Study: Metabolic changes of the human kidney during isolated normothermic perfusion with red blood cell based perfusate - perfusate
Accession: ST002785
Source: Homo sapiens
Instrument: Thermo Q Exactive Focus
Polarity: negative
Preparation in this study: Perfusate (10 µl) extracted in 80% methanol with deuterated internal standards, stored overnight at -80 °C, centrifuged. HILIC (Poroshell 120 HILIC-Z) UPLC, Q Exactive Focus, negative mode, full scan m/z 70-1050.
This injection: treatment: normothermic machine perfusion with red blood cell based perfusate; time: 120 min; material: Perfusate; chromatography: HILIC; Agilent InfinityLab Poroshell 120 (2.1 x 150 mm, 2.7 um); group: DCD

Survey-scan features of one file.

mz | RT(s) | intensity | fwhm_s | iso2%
119.000 | 1047 | 5.0e4 | 4 | -
256.871 | 1048 | 6.4e4 | 280 | -
78.958 | 1048 | 1.5e5 | 5 | -
175.018 | 1049 | 1.4e5 | 3 | -
174.892 | 1049 | 7.9e4 | 2 | -
76.970 | 1049 | 5.6e4 | 6 | -
119.069 | 1049 | 5.2e4 | 3 | -
118.999 | 1049 | 3.3e4 | 2 | -
125.900 | 1049 | 3.1e4 | 6 | -
119.000 | 1051 | 5.2e4 | 3 | -
175.020 | 1052 | 1.3e5 | 3 | -
78.958 | 1052 | 1.4e5 | 5 | -
228.009 | 1052 | 3.0e4 | 9 | -
174.893 | 1053 | 1.1e5 | 2 | -
122.034 | 1053 | 3.0e4 | 2 | -
76.970 | 1054 | 7.0e4 | 11 | -
174.891 | 1056 | 4.3e4 | 3 | -
174.895 | 1057 | 1.3e5 | 4 | -
78.958 | 1057 | 1.3e5 | 11 | -
174.893 | 1059 | 9.8e4 | 2 | -
119.070 | 1059 | 5.4e4 | 5 | -
78.958 | 1060 | 1.3e5 | 3 | -
111.009 | 1060 | 7.0e4 | 218 | -
174.892 | 1061 | 9.2e4 | 1 | -
118.999 | 1061 | 3.7e4 | 2 | -
119.070 | 1062 | 4.3e4 | 3 | -
305.875 | 1063 | 3.2e4 | 7 | -
118.999 | 1063 | 4.2e4 | 2 | -
175.019 | 1064 | 1.4e5 | 11 | -
159.077 | 1064 | 2.8e4 | 11 | -
175.017 | 1066 | 1.1e5 | 2 | -
119.070 | 1067 | 4.5e4 | 4 | -
174.893 | 1068 | 1.2e5 | 3 | -
175.017 | 1069 | 1.3e5 | 4 | -
125.900 | 1070 | 2.9e4 | 11 | -
78.958 | 1071 | 1.5e5 | 3 | -
174.895 | 1071 | 1.4e5 | 7 | -
119.000 | 1071 | 5.5e4 | 6 | -
125.900 | 1071 | 3.0e4 | 2 | -
76.970 | 1073 | 7.3e4 | 15 | -
103.040 | 1074 | 1.6e5 | 414 | -
174.893 | 1074 | 1.1e5 | 1 | -
175.018 | 1075 | 1.4e5 | 8 | -
119.069 | 1075 | 5.5e4 | 3 | -
120.035 | 1076 | 1.5e5 | 434 | -
78.958 | 1076 | 1.4e5 | 10 | -
162.982 | 1077 | 8.2e4 | 615 | -
125.900 | 1077 | 3.0e4 | 5 | -
452.843 | 1077 | 2.9e4 | 47 | -
119.001 | 1077 | 5.3e4 | 7 | -
92.034 | 1078 | 2.4e5 | 313 | -
144.111 | 1078 | 3.2e4 | 21 | -
119.069 | 1079 | 5.3e4 | 4 | -
174.899 | 1079 | 5.0e4 | 8 | -
151.061 | 1079 | 4.6e4 | 239 | -
125.900 | 1080 | 2.8e4 | 3 | -
76.970 | 1081 | 6.3e4 | 4 | -
78.958 | 1082 | 1.3e5 | 11 | -
125.900 | 1082 | 3.6e4 | 4 | -
130.060 | 1083 | 2.8e4 | 16 | -
174.895 | 1083 | 1.3e5 | 12 | -
187.098 | 1083 | 3.0e4 | 203 | -
76.970 | 1085 | 6.7e4 | 6 | -
156.012 | 1085 | 6.7e4 | 424 | -
228.009 | 1087 | 2.8e4 | 3 | -
124.040 | 1088 | 8.1e4 | 138 | -
76.970 | 1088 | 5.8e4 | 3 | -
117.019 | 1089 | 7.3e4 | 211 | -
115.040 | 1089 | 1.4e5 | 352 | -
175.020 | 1090 | 1.1e5 | 9 | -
119.070 | 1091 | 4.5e4 | 8 | -
78.958 | 1091 | 1.3e5 | 16 | -
118.999 | 1092 | 4.4e4 | 4 | -
125.900 | 1092 | 3.2e4 | 6 | -
78.959 | 1092 | 7.7e4 | 5 | -
105.019 | 1093 | 1.4e5 | 70 | -
175.014 | 1093 | 3.6e4 | 3 | -
174.893 | 1094 | 9.9e4 | 4 | -
130.060 | 1095 | 2.8e4 | 4 | -
76.970 | 1098 | 6.6e4 | 13 | -
78.958 | 1098 | 1.3e5 | 5 | -
174.893 | 1098 | 9.9e4 | 2 | -
228.004 | 1098 | 9.4e4 | 324 | -
125.900 | 1099 | 3.7e4 | 5 | -
119.000 | 1099 | 5.4e4 | 10 | -
276.879 | 1102 | 9.1e4 | 311 | -
174.899 | 1102 | 5.1e4 | 5 | -
125.900 | 1102 | 3.7e4 | 3 | -
78.958 | 1103 | 1.1e5 | 11 | -
78.959 | 1104 | 7.1e4 | 3 | -
119.000 | 1105 | 5.4e4 | 8 | -
360.958 | 1105 | 7.8e4 | 214 | -
229.001 | 1105 | 7.7e4 | 281 | -
125.899 | 1105 | 3.0e4 | 6 | -
434.833 | 1106 | 3.7e4 | 146 | -
79.956 | 1106 | 2.9e4 | 6 | -
76.970 | 1106 | 6.8e4 | 5 | -
175.018 | 1107 | 1.1e5 | 7 | -
272.888 | 1107 | 5.8e4 | 3 | -
245.015 | 1108 | 1.1e5 | 284 | -
114.936 | 1108 | 4.8e4 | 68 | -
342.947 | 1108 | 4.5e4 | 119 | -
424.077 | 1108 | 3.8e4 | 90 | -
96.977 | 1109 | 1.0e5 | 151 | -
76.970 | 1109 | 7.6e4 | 3 | -
266.909 | 1109 | 3.6e4 | 50 | -
174.896 | 1111 | 9.3e4 | 10 | -
335.848 | 1111 | 4.7e4 | 34 | -
420.925 | 1111 | 3.3e4 | 36 | -
332.084 | 1112 | 1.4e5 | 432 | -
78.958 | 1113 | 1.2e5 | 8 | -
76.970 | 1113 | 7.5e4 | 3 | -
78.959 | 1114 | 9.8e4 | 26 | -
125.900 | 1114 | 3.2e4 | 10 | -
167.987 | 1114 | 4.8e4 | 221 | -
324.937 | 1115 | 7.1e4 | 56 | -
157.005 | 1115 | 1.1e5 | 450 | -
138.020 | 1117 | 7.8e4 | 556 | -
79.956 | 1117 | 2.8e4 | 9 | -
125.900 | 1117 | 3.9e4 | 4 | -
175.020 | 1118 | 8.4e4 | 17 | -
76.970 | 1118 | 7.4e4 | 4 | -
412.826 | 1119 | 5.0e4 | 36 | -
202.035 | 1119 | 4.5e4 | 92 | -
384.904 | 1119 | 3.2e4 | 14 | -
334.848 | 1120 | 2.3e5 | 72 | -
298.895 | 1120 | 4.1e4 | 37 | -
140.986 | 1121 | 1.0e5 | 98 | -
368.944 | 1121 | 6.7e4 | 67 | -
119.069 | 1121 | 5.5e4 | 5 | -
119.071 | 1121 | 4.7e4 | 6 | -
125.900 | 1121 | 3.7e4 | 5 | -
196.895 | 1122 | 9.2e4 | 190 | -
76.970 | 1122 | 7.9e4 | 5 | -
430.836 | 1122 | 6.6e4 | 45 | -
314.897 | 1122 | 3.8e4 | 40 | -
148.973 | 1123 | 3.9e4 | 156 | -
372.971 | 1123 | 3.4e4 | 33 | -
294.993 | 1124 | 1.0e5 | 59 | -
313.900 | 1124 | 4.9e4 | 43 | -
135.045 | 1124 | 4.4e4 | 450 | -
253.933 | 1125 | 9.4e4 | 56 | -
119.001 | 1125 | 5.4e4 | 17 | -
348.921 | 1125 | 2.9e4 | 21 | -
749.125 | 1125 | 3.0e4 | 50 | -
105.019 | 1126 | 1.2e5 | 49 | -
235.923 | 1126 | 1.1e5 | 59 | -
331.910 | 1126 | 7.8e4 | 51 | -
167.983 | 1127 | 2.1e5 | 374 | -
293.997 | 1127 | 3.0e4 | 35 | -
348.103 | 1127 | 1.3e5 | 375 | -
76.970 | 1127 | 8.8e4 | 3 | -
288.082 | 1127 | 6.2e4 | 37 | -
158.951 | 1127 | 3.0e4 | 10 | -
236.920 | 1127 | 8.0e4 | 50 | -
76.970 | 1129 | 9.3e4 | 5 | -
158.952 | 1129 | 3.6e4 | 4 | -
288.949 | 1129 | 3.3e4 | 60 | -
156.005 | 1131 | 1.9e5 | 461 | -
428.911 | 1131 | 3.8e4 | 50 | -
125.900 | 1131 | 3.5e4 | 9 | -
390.878 | 1131 | 6.4e4 | 46 | -
256.939 | 1131 | 2.9e4 | 60 | -
349.098 | 1132 | 8.0e4 | 123 | -
306.926 | 1132 | 3.5e4 | 46 | -
294.890 | 1132 | 1.4e5 | 55 | -
175.019 | 1132 | 6.1e4 | 9 | -
294.831 | 1132 | 3.7e4 | 59 | -
125.900 | 1133 | 3.3e4 | 3 | -
297.153 | 1134 | 3.0e4 | 37 | -
356.907 | 1134 | 4.9e4 | 42 | -
372.867 | 1134 | 4.5e4 | 41 | -
254.938 | 1134 | 4.4e4 | 63 | -
408.888 | 1134 | 1.1e5 | 50 | -
76.970 | 1134 | 9.4e4 | 6 | -
136.991 | 1134 | 7.5e4 | 276 | -
254.931 | 1134 | 6.8e4 | 52 | -
467.047 | 1134 | 3.4e4 | 7 | -
96.977 | 1135 | 1.2e5 | 24 | -
125.900 | 1135 | 3.6e4 | 2 | -
119.069 | 1136 | 4.3e4 | 2 | -
216.912 | 1136 | 2.8e4 | 38 | -
173.072 | 1137 | 6.1e4 | 370 | -
125.900 | 1137 | 2.9e4 | 5 | -
96.977 | 1138 | 1.2e5 | 4 | -
174.893 | 1139 | 4.8e4 | 3 | -
125.900 | 1139 | 3.9e4 | 7 | -
76.970 | 1140 | 8.8e4 | 3 | -
119.070 | 1142 | 5.3e4 | 22 | -
96.960 | 1142 | 8.5e4 | 62 | -
79.956 | 1143 | 3.2e4 | 1 | -
119.001 | 1143 | 4.7e4 | 4 | -
265.148 | 1144 | 8.0e4 | 68 | -
197.903 | 1144 | 5.2e4 | 59 | -
217.854 | 1144 | 5.0e4 | 60 | -
350.861 | 1144 | 4.0e4 | 76 | -
190.035 | 1144 | 4.0e4 | 66 | -
184.994 | 1144 | 1.0e5 | 380 | -
285.919 | 1144 | 7.0e4 | 76 | -
125.900 | 1145 | 3.7e4 | 5 | -
96.977 | 1145 | 1.3e5 | 5 | -
118.999 | 1145 | 4.9e4 | 14 | -
112.955 | 1146 | 4.5e4 | 97 | -
139.007 | 1146 | 4.3e4 | 53 | -
79.956 | 1147 | 2.8e4 | 8 | -
78.958 | 1147 | 4.6e4 | 9 | -
96.977 | 1148 | 1.3e5 | 3 | -
344.998 | 1148 | 3.6e4 | 39 | -
110.976 | 1148 | 3.5e4 | 55 | -
188.059 | 1149 | 3.5e4 | 60 | -
168.980 | 1150 | 1.6e5 | 354 | -
286.917 | 1150 | 3.6e4 | 33 | -
119.071 | 1150 | 3.4e4 | 2 | -
78.959 | 1150 | 4.5e4 | 14 | -
388.893 | 1150 | 4.6e4 | 49 | -
125.900 | 1151 | 4.0e4 | 6 | -
76.970 | 1151 | 1.1e5 | 9 | -
236.929 | 1152 | 9.0e4 | 51 | -
213.964 | 1152 | 5.0e4 | 72 | -
125.900 | 1152 | 4.2e4 | 5 | -
216.854 | 1153 | 2.0e5 | 67 | -
174.895 | 1153 | 3.1e4 | 8 | -
79.956 | 1153 | 3.1e4 | 3 | -
96.977 | 1154 | 1.2e5 | 7 | -
76.970 | 1154 | 1.1e5 | 2 | -
316.045 | 1155 | 8.9e4 | 50 | -
270.062 | 1155 | 4.6e4 | 51 | -
174.899 | 1156 | 5.0e4 | 81 | -
78.959 | 1156 | 3.0e4 | 7 | -
76.970 | 1157 | 1.0e5 | 2 | -
158.952 | 1157 | 8.5e4 | 50 | -
96.977 | 1158 | 1.3e5 | 2 | -
125.900 | 1158 | 5.3e4 | 7 | -
76.970 | 1158 | 9.9e4 | 2 | -
119.001 | 1158 | 4.1e4 | 9 | -
436.059 | 1158 | 1.0e5 | 156 | -
292.087 | 1158 | 7.4e4 | 54 | -
119.070 | 1158 | 4.1e4 | 9 | -
273.883 | 1159 | 1.7e5 | 79 | -
196.910 | 1159 | 1.1e5 | 89 | -
96.977 | 1160 | 1.3e5 | 3 | -
290.078 | 1161 | 3.7e4 | 42 | -
76.970 | 1162 | 1.1e5 | 8 | -
78.959 | 1162 | 2.8e4 | 9 | -
147.946 | 1164 | 4.5e4 | 171 | -
123.022 | 1165 | 7.4e4 | 218 | -
270.889 | 1165 | 5.0e4 | 67 | -
96.977 | 1165 | 1.3e5 | 7 | -
290.107 | 1166 | 3.9e4 | 50 | -
140.986 | 1166 | 7.7e4 | 33 | -
289.076 | 1168 | 2.4e5 | 68 | -
615.174 | 1168 | 7.7e4 | 110 | -
119.071 | 1168 | 3.1e4 | 3 | -
76.970 | 1169 | 1.1e5 | 4 | -
186.077 | 1169 | 9.7e4 | 134 | -
125.900 | 1169 | 4.7e4 | 17 | -
76.970 | 1172 | 1.0e5 | 3 | -
119.000 | 1172 | 4.0e4 | 3 | -
96.977 | 1174 | 1.3e5 | 5 | -
132.030 | 1174 | 3.2e4 | 64 | -
272.063 | 1175 | 1.2e5 | 93 | -
76.970 | 1175 | 1.1e5 | 2 | -
79.956 | 1175 | 3.0e4 | 5 | -
96.977 | 1176 | 1.5e5 | 3 | -
288.082 | 1177 | 1.1e5 | 121 | -
76.970 | 1179 | 1.2e5 | 10 | -
96.977 | 1179 | 1.3e5 | 2 | -
79.956 | 1179 | 2.9e4 | 5 | -
125.900 | 1181 | 3.5e4 | 2 | -
96.977 | 1181 | 1.4e5 | 2 | -
229.119 | 1183 | 7.2e4 | 96 | -
79.956 | 1183 | 3.1e4 | 5 | -
96.977 | 1183 | 1.4e5 | 6 | -
123.902 | 1183 | 1.2e5 | 232 | -
125.900 | 1183 | 4.5e4 | 5 | -
119.001 | 1183 | 4.2e4 | 3 | -
187.072 | 1183 | 3.4e4 | 85 | -
348.934 | 1185 | 4.5e4 | 92 | -
76.970 | 1186 | 1.1e5 | 3 | -
232.979 | 1188 | 1.6e5 | 142 | -
232.924 | 1188 | 3.4e4 | 155 | -
125.900 | 1189 | 4.2e4 | 8 | -
96.977 | 1191 | 1.5e5 | 4 | -
76.970 | 1191 | 1.1e5 | 3 | -
96.977 | 1193 | 1.4e5 | 2 | -
222.968 | 1193 | 3.0e4 | 80 | -
119.000 | 1193 | 4.2e4 | 20 | -
249.987 | 1193 | 4.1e4 | 50 | -
125.900 | 1194 | 4.4e4 | 5 | -
248.989 | 1194 | 4.0e4 | 63 | -
220.971 | 1194 | 7.0e4 | 105 | -
140.986 | 1195 | 6.1e4 | 58 | -
76.970 | 1195 | 1.3e5 | 4 | -
292.115 | 1198 | 4.5e4 | 71 | -
125.900 | 1198 | 4.0e4 | 4 | -
119.069 | 1199 | 3.7e4 | 9 | -
76.970 | 1199 | 1.2e5 | 2 | -
168.050 | 1200 | 1.5e5 | 289 | -
118.999 | 1200 | 3.5e4 | 3 | -
153.992 | 1200 | 3.6e4 | 232 | -
119.000 | 1201 | 3.9e4 | 13 | -
76.970 | 1202 | 1.2e5 | 3 | -
368.081 | 1202 | 1.3e5 | 155 | -
119.071 | 1202 | 3.3e4 | 2 | -
125.900 | 1203 | 4.1e4 | 4 | -
96.977 | 1203 | 1.4e5 | 7 | -
167.057 | 1204 | 1.8e5 | 281 | -
157.976 | 1205 | 5.4e4 | 216 | -
96.977 | 1206 | 1.4e5 | 2 | -
96.977 | 1208 | 1.4e5 | 2 | -
76.970 | 1209 | 1.3e5 | 4 | -
96.977 | 1210 | 1.4e5 | 3 | -
125.900 | 1211 | 4.0e4 | 9 | -
119.069 | 1211 | 3.7e4 | 9 | -
173.957 | 1212 | 1.1e5 | 172 | -
214.022 | 1213 | 4.3e4 | 93 | -
96.977 | 1214 | 1.6e5 | 3 | -
76.970 | 1215 | 1.3e5 | 2 | -
76.970 | 1216 | 1.3e5 | 2 | -
125.900 | 1217 | 3.9e4 | 7 | -
119.001 | 1217 | 3.1e4 | 2 | -
557.150 | 1218 | 4.4e4 | 66 | -
556.156 | 1219 | 6.5e4 | 133 | -
237.950 | 1220 | 1.3e5 | 93 | -
96.977 | 1220 | 1.5e5 | 8 | -
119.070 | 1221 | 2.9e4 | 4 | -
160.061 | 1223 | 3.0e4 | 239 | -
236.953 | 1224 | 1.0e5 | 118 | -
125.900 | 1224 | 3.8e4 | 11 | -
154.947 | 1225 | 1.2e5 | 173 | -
313.931 | 1225 | 5.7e4 | 105 | -
96.977 | 1225 | 1.5e5 | 4 | -
151.026 | 1227 | 1.2e5 | 213 | -
96.977 | 1227 | 1.4e5 | 3 | -
125.900 | 1227 | 4.1e4 | 8 | -
96.985 | 1227 | 4.0e4 | 256 | -
76.970 | 1229 | 1.4e5 | 8 | -
364.056 | 1230 | 9.3e4 | 208 | -
209.934 | 1230 | 3.1e4 | 123 | -
100.985 | 1230 | 1.8e5 | 257 | -
95.980 | 1232 | 2.5e5 | 302 | -
555.154 | 1232 | 2.1e5 | 158 | -
96.977 | 1232 | 1.5e5 | 5 | -
304.078 | 1233 | 5.3e4 | 98 | -
125.900 | 1234 | 4.2e4 | 7 | -
76.970 | 1236 | 1.4e5 | 6 | -
244.961 | 1237 | 7.3e4 | 203 | -
125.900 | 1238 | 3.7e4 | 14 | -
96.977 | 1238 | 1.5e5 | 6 | -
210.931 | 1239 | 1.2e5 | 131 | -
119.000 | 1241 | 3.1e4 | 24 | -
96.977 | 1242 | 1.5e5 | 2 | -
308.060 | 1243 | 1.1e5 | 195 | -
76.970 | 1243 | 1.5e5 | 16 | -
96.977 | 1245 | 1.5e5 | 2 | -
96.977 | 1248 | 1.5e5 | 4 | -
577.136 | 1249 | 3.5e4 | 125 | -
234.872 | 1249 | 3.0e4 | 128 | -
140.986 | 1255 | 4.9e4 | 13 | -
96.977 | 1256 | 1.5e5 | 7 | -
119.070 | 1258 | 3.1e4 | 8 | -
96.977 | 1259 | 1.4e5 | 3 | -
370.061 | 1260 | 1.7e5 | 203 | -
76.970 | 1260 | 1.4e5 | 5 | -
237.871 | 1262 | 3.1e4 | 150 | -
125.900 | 1262 | 2.8e4 | 10 | -
119.000 | 1262 | 2.8e4 | 20 | -
96.977 | 1263 | 1.4e5 | 3 | -
125.900 | 1264 | 3.8e4 | 3 | -
76.970 | 1265 | 1.5e5 | 8 | -
144.975 | 1265 | 7.3e4 | 237 | -
96.977 | 1268 | 1.4e5 | 4 | -
125.900 | 1268 | 3.2e4 | 5 | -
143.915 | 1269 | 8.8e4 | 229 | -
96.977 | 1270 | 1.4e5 | 2 | -
140.986 | 1270 | 4.6e4 | 18 | -
96.977 | 1274 | 1.4e5 | 3 | -
76.970 | 1274 | 1.4e5 | 12 | -
125.900 | 1277 | 3.3e4 | 8 | -
96.977 | 1278 | 1.4e5 | 3 | -
162.893 | 1279 | 3.7e4 | 225 | -
188.965 | 1279 | 3.5e4 | 160 | -
96.977 | 1280 | 1.4e5 | 2 | -
125.900 | 1280 | 3.0e4 | 5 | -
238.870 | 1283 | 3.7e4 | 135 | -
96.977 | 1284 | 1.4e5 | 4 | -
96.977 | 1286 | 1.3e5 | 4 | -
125.900 | 1287 | 3.0e4 | 7 | -
96.977 | 1289 | 1.4e5 | 3 | -
125.900 | 1291 | 2.9e4 | 10 | -
140.986 | 1293 | 4.4e4 | 13 | -
240.871 | 1293 | 4.6e4 | 172 | -
76.970 | 1296 | 1.6e5 | 45 | -
96.977 | 1299 | 1.4e5 | 8 | -
123.989 | 1300 | 7.0e4 | 217 | -
140.986 | 1300 | 4.6e4 | 8 | -
125.900 | 1301 | 3.1e4 | 7 | -
140.986 | 1306 | 4.3e4 | 6 | -
96.977 | 1307 | 1.4e5 | 7 | -
125.900 | 1311 | 3.2e4 | 8 | -
